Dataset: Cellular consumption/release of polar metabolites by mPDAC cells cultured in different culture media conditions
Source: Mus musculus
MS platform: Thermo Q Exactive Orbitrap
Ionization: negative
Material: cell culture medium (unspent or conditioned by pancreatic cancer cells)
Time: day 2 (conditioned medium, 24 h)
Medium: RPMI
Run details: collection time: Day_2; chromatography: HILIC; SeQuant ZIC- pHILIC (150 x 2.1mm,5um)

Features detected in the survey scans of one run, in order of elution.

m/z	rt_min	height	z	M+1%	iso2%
172.971	10.95	2.4e4	-	-	-
159.068	10.95	2.3e4	-	-	-
136.938	10.95	2.2e4	-	-	-
268.903	10.95	2.2e4	-	-	-
271.089	10.95	2.0e4	-	-	-
257.927	10.95	1.9e4	-	-	-
94.978	10.97	1.3e5	-	-	-
311.904	10.97	4.9e4	-	-	-
78.919	10.97	4.3e4	-	-	-
237.952	10.97	4.2e4	-	-	-
189.078	10.97	2.3e4	-	-	-
206.952	10.97	2.2e4	-	-	-
273.885	10.97	2.0e4	-	-	-
313.933	10.99	1.4e5	-	-	-
178.052	10.99	8.1e4	-	-	-
366.966	10.99	4.7e4	-	-	-
172.953	10.99	4.6e4	-	-	-
298.096	10.99	4.2e4	-	-	-
159.519	10.99	4.0e4	-	-	-
95.985	10.99	2.0e4	-	-	-
137.987	10.99	1.9e4	-	-	-
300.993	11.01	7.0e4	-	-	-
263.146	11.01	5.7e4	-	-	-
411.093	11.01	5.1e4	-	-	-
239.030	11.01	3.6e4	-	-	-
342.993	11.01	2.6e4	-	-	-
314.933	11.01	2.4e4	-	-	-
171.068	11.01	2.3e4	-	-	-
159.463	11.01	2.0e4	-	-	-
135.046	11.01	2.0e4	-	-	-
412.985	11.03	1.2e5	-	-	-
286.164	11.03	5.9e4	-	-	-
501.026	11.03	5.4e4	-	-	-
479.044	11.03	3.6e4	-	-	-
269.015	11.03	3.2e4	-	-	-
173.011	11.03	2.3e4	-	-	-
124.020	11.03	2.0e4	-	-	-
120.013	11.05	2.1e5	-	-	-
145.009	11.05	7.4e4	-	-	-
151.986	11.05	7.3e4	-	-	-
249.028	11.05	5.9e4	-	-	-
144.031	11.05	5.5e4	-	-	-
490.963	11.05	4.7e4	-	-	-
150.025	11.05	4.0e4	-	-	-
523.008	11.05	3.9e4	-	-	-
74.007	11.05	2.7e4	-	-	-
86.025	11.05	2.7e4	-	-	-
166.027	11.05	2.6e4	-	-	-
94.984	11.07	1.1e5	-	-	-
145.009	11.07	6.9e4	-	-	-
246.029	11.07	3.2e4	-	-	-
103.016	11.07	2.6e4	-	-	-
150.037	11.07	2.1e4	-	-	-
142.052	11.07	2.0e4	-	-	-
396.960	11.09	1.7e5	1	16	-
401.977	11.09	1.0e5	-	-	-
232.030	11.09	6.3e4	-	-	-
94.973	11.09	5.4e4	-	-	-
474.937	11.09	3.0e4	-	-	-
324.998	11.09	2.9e4	-	-	-
413.985	11.09	2.3e4	-	-	-
335.051	11.09	2.1e4	-	-	-
164.040	11.11	2.3e5	1	20	-
160.026	11.11	9.9e4	-	-	-
152.036	11.11	6.9e4	-	-	-
344.981	11.11	3.9e4	-	-	-
172.027	11.11	3.2e4	-	-	-
380.960	11.11	2.6e4	-	-	-
87.046	11.11	2.5e4	-	-	-
275.937	11.11	2.2e4	-	-	-
78.959	11.13	1.0e5	-	-	-
334.102	11.13	1.0e5	-	-	-
236.046	11.13	8.5e4	-	-	-
352.112	11.13	7.4e4	-	-	-
358.978	11.13	4.7e4	-	-	-
307.118	11.13	3.4e4	-	-	-
176.952	11.13	1.9e4	-	-	-
270.937	11.16	2.0e5	-	-	-
242.993	11.16	1.7e5	-	-	-
253.926	11.16	1.1e5	-	-	-
248.010	11.16	1.1e5	-	-	-
234.022	11.16	9.1e4	-	-	-
378.953	11.16	5.1e4	-	-	-
158.945	11.16	4.5e4	-	-	-
176.945	11.16	4.2e4	-	-	-
356.901	11.16	2.5e4	-	-	-
131.000	11.16	2.5e4	-	-	-
272.926	11.18	2.3e5	-	-	-
350.904	11.18	1.8e5	-	-	-
256.912	11.18	6.2e4	-	-	-
274.874	11.18	6.0e4	-	-	-
430.871	11.18	4.7e4	-	-	-
450.089	11.18	4.3e4	-	-	-
334.024	11.18	4.0e4	-	-	-
296.872	11.18	3.7e4	-	-	-
209.069	11.18	3.7e4	-	-	-
104.004	11.18	3.6e4	-	-	-
434.974	11.18	3.5e4	-	-	-
280.912	11.18	2.2e4	-	-	-
394.849	11.20	2.3e5	1	15	-
412.860	11.20	8.8e4	-	-	-
474.816	11.20	6.4e4	-	-	-
492.827	11.20	5.6e4	-	-	-
454.842	11.20	4.6e4	-	-	-
175.986	11.20	4.0e4	-	-	-
423.164	11.20	2.9e4	-	-	-
238.912	11.20	2.2e4	-	-	-
167.003	11.20	2.1e4	-	-	-
194.902	11.22	2.2e4	-	-	-
158.927	11.24	4.8e4	-	-	-
424.009	11.24	3.3e4	-	-	-
194.998	11.24	3.2e4	-	-	-
279.024	11.24	2.8e4	-	-	-
136.951	11.24	2.6e4	-	-	-
107.935	11.24	2.0e4	-	-	-
409.149	11.24	2.0e4	-	-	-
510.863	11.26	1.9e5	-	-	-
118.952	11.26	1.9e5	-	-	-
414.849	11.26	1.8e5	-	-	-
98.975	11.26	1.8e5	-	-	-
608.841	11.26	1.4e5	-	-	-
201.977	11.26	7.8e4	-	-	-
152.928	11.26	3.4e4	-	-	-
523.379	11.26	2.3e4	-	-	-
143.072	11.26	2.1e4	-	-	-
103.004	11.28	1.7e5	-	-	-
216.930	11.28	1.6e5	-	-	-
706.821	11.28	8.7e4	-	-	-
140.978	11.28	7.0e4	-	-	-
534.808	11.28	5.5e4	-	-	-
392.907	11.28	5.4e4	-	-	-
197.897	11.28	5.0e4	-	-	-
212.891	11.28	3.6e4	-	-	-
496.866	11.28	3.2e4	-	-	-
669.802	11.28	2.8e4	-	-	-
178.886	11.28	2.5e4	-	-	-
750.743	11.28	2.3e4	-	-	-
768.764	11.28	2.2e4	-	-	-
556.834	11.28	2.1e4	-	-	-
586.859	11.30	1.1e5	-	-	-
804.797	11.30	4.5e4	-	-	-
684.839	11.30	2.9e4	-	-	-
398.889	11.30	2.2e4	-	-	-
199.949	11.30	2.1e4	-	-	-
73.233	11.30	2.0e4	-	-	-
200.945	11.32	6.5e4	-	-	-
132.947	11.32	4.8e4	-	-	-
178.941	11.32	4.1e4	-	-	-
159.523	11.32	3.7e4	-	-	-
106.014	11.32	3.4e4	-	-	-
198.919	11.32	2.8e4	-	-	-
902.774	11.32	2.6e4	-	-	-
767.782	11.32	2.4e4	-	-	-
904.738	11.32	2.0e4	-	-	-
78.957	11.32	2.0e4	-	-	-
134.944	11.32	2.0e4	-	-	-
926.720	11.32	1.9e4	-	-	-
326.063	11.34	4.3e4	-	-	-
826.779	11.34	2.6e4	-	-	-
865.164	11.34	2.4e4	-	-	-
266.969	11.34	2.4e4	-	-	-
159.031	11.34	2.3e4	-	-	-
139.981	11.34	2.1e4	-	-	-
156.950	11.34	2.0e4	-	-	-
632.788	11.36	7.7e4	-	-	-
730.766	11.36	5.7e4	-	-	-
572.794	11.36	4.5e4	-	-	-
828.743	11.36	4.3e4	-	-	-
553.845	11.36	2.6e4	-	-	-
662.409	11.36	2.1e4	-	-	-
523.369	11.36	2.0e4	-	-	-
332.984	11.38	1.1e5	-	-	-
137.022	11.38	1.1e5	-	-	-
180.953	11.38	7.7e4	-	-	-
638.078	11.38	3.9e4	-	-	-
278.923	11.38	3.9e4	-	-	-
168.992	11.38	3.9e4	-	-	-
328.971	11.38	2.8e4	-	-	-
110.026	11.38	2.0e4	-	-	-
314.908	11.40	2.0e5	-	-	-
630.824	11.40	6.0e4	-	-	-
458.856	11.40	4.3e4	-	-	-
182.998	11.40	3.7e4	-	-	-
335.882	11.40	3.6e4	-	-	-
350.359	11.40	2.0e4	-	-	-
230.993	11.42	1.7e5	-	-	-
356.930	11.42	6.8e4	-	-	-
133.010	11.42	5.1e4	-	-	-
681.777	11.42	2.6e4	-	-	-
174.956	11.42	2.2e4	-	-	-
340.970	11.42	2.2e4	-	-	-
294.400	11.42	2.1e4	-	-	-
532.844	11.44	5.4e4	-	-	-
234.003	11.44	4.0e4	-	-	-
283.051	11.44	3.5e4	-	-	-
118.015	11.44	3.0e4	-	-	-
518.823	11.44	2.6e4	-	-	-
169.987	11.44	2.6e4	-	-	-
202.984	11.44	2.2e4	-	-	-
395.849	11.44	2.1e4	-	-	-
423.933	11.44	2.0e4	-	-	-
396.846	11.44	2.0e4	-	-	-
121.030	11.44	1.9e4	-	-	-
74.024	11.46	9.1e4	-	-	-
336.879	11.46	2.3e4	-	-	-
237.011	11.46	2.2e4	-	-	-
312.984	11.48	1.5e5	-	-	-
137.044	11.48	1.1e5	-	-	-
137.013	11.48	8.8e4	-	-	-
137.016	11.48	4.6e4	-	-	-
163.026	11.48	3.4e4	-	-	-
272.949	11.48	2.7e4	-	-	-
258.952	11.48	2.6e4	-	-	-
137.048	11.48	2.6e4	-	-	-
498.848	11.48	2.3e4	-	-	-
753.655	11.48	2.1e4	-	-	-
662.389	11.48	1.9e4	-	-	-
276.963	11.50	1.3e5	-	-	-
308.971	11.50	4.0e4	-	-	-
574.802	11.50	2.4e4	-	-	-
138.019	11.50	2.2e4	-	-	-
469.207	11.50	2.1e4	-	-	-
107.935	11.50	2.0e4	-	-	-
394.849	11.52	2.0e5	-	-	-
412.860	11.52	8.6e4	-	-	-
434.867	11.52	7.1e4	-	-	-
336.890	11.52	6.5e4	-	-	-
325.079	11.52	5.9e4	-	-	-
274.874	11.52	5.2e4	-	-	-
398.948	11.52	4.3e4	-	-	-
394.036	11.52	4.1e4	-	-	-
137.047	11.52	3.9e4	-	-	-
638.088	11.52	3.3e4	-	-	-
454.816	11.52	3.0e4	-	-	-
75.000	11.52	2.6e4	-	-	-
205.054	11.52	2.5e4	-	-	-
476.823	11.52	2.4e4	-	-	-
668.011	11.52	2.2e4	-	-	-
137.051	11.52	2.0e4	-	-	-
320.970	11.54	1.6e5	-	-	-
296.871	11.54	4.9e4	-	-	-
316.957	11.54	3.8e4	-	-	-
319.974	11.54	3.7e4	-	-	-
310.995	11.54	3.7e4	-	-	-
378.889	11.54	3.6e4	-	-	-
299.017	11.54	3.6e4	-	-	-
356.864	11.54	3.3e4	-	-	-
220.901	11.54	2.5e4	-	-	-
396.995	11.54	2.3e4	-	-	-
144.031	11.54	2.3e4	-	-	-
436.806	11.54	2.2e4	-	-	-
554.828	11.54	2.2e4	-	-	-
265.044	11.54	2.1e4	-	-	-
358.872	11.54	2.0e4	-	-	-
236.904	11.56	1.6e5	-	-	-
296.059	11.56	7.6e4	-	-	-
368.915	11.56	4.5e4	-	-	-
240.007	11.56	4.2e4	-	-	-
472.827	11.56	4.1e4	-	-	-
430.871	11.56	3.9e4	-	-	-
358.890	11.56	3.6e4	-	-	-
456.849	11.56	2.8e4	-	-	-
182.022	11.56	2.5e4	-	-	-
174.939	11.56	2.2e4	-	-	-
410.870	11.58	1.6e5	1	20	-
96.978	11.58	1.3e5	-	-	-
392.860	11.58	1.2e5	-	-	-
255.914	11.58	1.1e5	-	-	-
256.912	11.58	6.8e4	-	-	-
316.879	11.58	5.7e4	-	-	-
470.838	11.58	5.1e4	-	-	-
317.985	11.58	5.0e4	-	-	-
256.919	11.58	4.5e4	-	-	-
285.021	11.58	3.7e4	-	-	-
362.999	11.58	2.4e4	-	-	-
198.993	11.58	2.1e4	-	-	-
113.036	11.58	2.0e4	-	-	-
350.903	11.60	1.9e5	1	15	-
318.981	11.60	1.5e5	-	-	-
374.850	11.60	1.1e5	1	21	-
315.882	11.60	7.2e4	-	-	-
428.881	11.60	4.7e4	-	-	-
94.994	11.60	4.2e4	-	-	-
388.973	11.60	3.1e4	-	-	-
452.827	11.60	2.2e4	-	-	-
355.013	11.62	9.3e4	-	-	-
396.959	11.62	4.9e4	-	-	-
361.010	11.62	4.9e4	-	-	-
434.817	11.62	3.0e4	-	-	-
273.925	11.62	2.2e4	-	-	-
116.026	11.62	2.1e4	-	-	-
178.895	11.62	1.9e4	-	-	-
283.032	11.64	4.0e4	-	-	-
488.849	11.64	3.5e4	-	-	-
651.075	11.64	2.2e4	-	-	-
433.138	11.66	7.4e4	1	21	-
412.028	11.66	5.1e4	-	-	-
531.114	11.66	3.8e4	-	-	-
580.103	11.68	7.5e4	-	-	-
173.106	11.68	4.8e4	-	-	-
638.093	11.68	3.3e4	-	-	-
553.096	11.68	2.8e4	-	-	-
108.030	11.68	2.6e4	-	-	-
174.939	11.68	2.3e4	-	-	-
241.003	11.70	1.5e5	-	-	-
176.945	11.70	7.8e4	-	-	-
245.127	11.70	5.4e4	-	-	-
455.120	11.70	4.4e4	-	-	-
156.937	11.70	3.2e4	-	-	-
161.010	11.70	2.3e4	-	-	-
166.027	11.70	2.2e4	-	-	-
112.041	11.70	2.1e4	-	-	-
294.882	11.72	4.7e4	-	-	-
307.119	11.72	3.4e4	-	-	-
477.101	11.72	2.1e4	-	-	-
350.363	11.72	2.0e4	-	-	-
504.870	11.74	1.3e5	-	-	-
255.094	11.74	3.4e4	-	-	-
424.031	11.74	2.6e4	-	-	-
468.849	11.74	2.4e4	-	-	-
238.912	11.76	3.3e4	-	-	-
357.142	11.76	2.4e4	-	-	-
865.186	11.76	2.0e4	-	-	-
512.856	11.76	1.9e4	-	-	-
189.053	11.76	1.9e4	-	-	-
152.987	11.78	2.2e5	-	-	-
486.860	11.78	7.0e4	-	-	-
94.994	11.78	3.2e4	-	-	-
391.871	11.78	2.7e4	-	-	-
327.073	11.78	2.6e4	-	-	-
141.020	11.78	2.5e4	-	-	-
163.989	11.78	2.2e4	-	-	-
235.915	11.80	7.1e4	-	-	-
77.015	11.80	5.5e4	-	-	-
236.912	11.80	5.2e4	-	-	-
195.073	11.80	4.7e4	-	-	-
505.870	11.80	3.7e4	-	-	-
372.860	11.80	3.7e4	-	-	-
254.923	11.82	1.8e5	-	-	-
265.975	11.82	1.2e5	-	-	-
175.948	11.82	1.1e5	-	-	-
313.893	11.82	8.7e4	-	-	-
115.004	11.82	7.7e4	-	-	-
236.990	11.82	5.6e4	-	-	-
272.934	11.82	4.3e4	-	-	-
277.966	11.82	3.8e4	-	-	-
260.894	11.82	3.4e4	-	-	-
91.031	11.82	3.3e4	-	-	-
152.003	11.82	2.8e4	-	-	-
186.986	11.82	2.4e4	-	-	-
564.838	11.82	2.0e4	-	-	-
159.031	11.82	1.9e4	-	-	-
390.871	11.84	1.2e5	-	-	-
329.142	11.84	9.2e4	-	-	-
176.953	11.84	4.4e4	-	-	-
552.028	11.84	2.4e4	-	-	-
160.951	11.84	2.0e4	-	-	-
396.073	11.86	8.7e4	1	24	-
506.868	11.86	3.3e4	-	-	-
434.879	11.86	3.0e4	-	-	-
582.849	11.86	2.8e4	-	-	-
94.972	11.86	2.6e4	-	-	-
338.890	11.86	2.6e4	-	-	-
147.041	11.86	2.2e4	-	-	-
662.398	11.86	2.1e4	-	-	-
178.052	11.88	2.2e5	-	-	-
474.051	11.88	4.1e4	-	-	-
343.953	11.88	4.1e4	-	-	-
137.992	11.88	3.6e4	-	-	-
350.921	11.88	1.9e4	-	-	-
298.096	11.90	9.8e4	-	-	-
350.912	11.90	9.2e4	-	-	-
428.890	11.90	7.5e4	-	-	-
271.936	11.90	5.9e4	-	-	-
410.881	11.90	3.4e4	-	-	-
606.228	11.90	2.9e4	-	-	-
116.036	11.90	2.8e4	-	-	-
196.930	11.90	2.7e4	-	-	-
172.972	11.90	2.6e4	-	-	-
167.014	11.90	1.9e4	-	-	-
94.993	11.92	3.8e4	-	-	-
184.063	11.92	3.0e4	-	-	-
335.021	11.92	2.4e4	-	-	-
865.178	11.92	2.3e4	-	-	-
265.150	11.92	2.2e4	-	-	-
184.987	11.94	1.3e5	-	-	-
356.901	11.94	5.6e4	-	-	-
314.890	11.94	4.6e4	-	-	-
136.041	11.94	4.5e4	-	-	-
265.044	11.94	4.4e4	-	-	-
159.525	11.94	3.5e4	-	-	-
227.131	11.94	3.0e4	-	-	-
314.123	11.94	2.6e4	-	-	-
340.944	11.94	2.3e4	-	-	-
74.994	11.94	2.2e4	-	-	-
444.904	11.94	1.9e4	-	-	-
132.031	11.96	2.1e5	-	-	-
180.054	11.96	1.3e5	-	-	-
310.011	11.96	3.1e4	-	-	-
229.954	11.96	3.1e4	-	-	-
